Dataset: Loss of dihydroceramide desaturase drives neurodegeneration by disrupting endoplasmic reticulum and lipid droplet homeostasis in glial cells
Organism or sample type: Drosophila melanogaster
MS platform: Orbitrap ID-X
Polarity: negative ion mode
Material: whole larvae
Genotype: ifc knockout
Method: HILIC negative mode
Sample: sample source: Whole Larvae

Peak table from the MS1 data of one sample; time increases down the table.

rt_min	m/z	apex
1.00	527.433	8.3e4
1.00	255.161	7.6e4
1.00	185.118	7.5e4
1.00	550.412	6.2e4
1.00	553.412	5.7e4
1.00	551.396	5.7e4
1.00	225.180	4.4e4
1.00	552.429	3.8e4
1.00	230.140	3.7e4
1.00	244.119	2.9e4
1.00	202.051	2.8e4
1.00	499.402	2.2e4
1.00	132.069	1.9e4
1.00	393.205	1.6e4
1.00	698.297	1.6e4
1.00	236.093	1.5e4
1.00	76.276	1.4e4
1.00	134.895	1.4e4
1.00	349.178	1.4e4
1.00	411.421	1.3e4
1.01	569.443	9.8e4
1.01	173.118	8.9e4
1.01	202.058	4.3e4
1.01	161.082	1.9e4
1.01	684.463	1.5e4
1.01	171.066	1.5e4
1.01	742.543	1.1e5
1.01	135.045	1.0e5
1.01	739.516	3.4e4
1.01	273.171	3.4e4
1.01	159.066	2.5e4
1.01	127.051	1.5e4
1.01	70.816	1.4e4
1.01	79.392	1.3e4
1.01	314.078	1.2e4
1.02	202.071	1.6e5
1.02	687.483	1.3e5
1.02	173.488	6.8e4
1.02	569.444	6.6e4
1.02	297.047	3.5e4
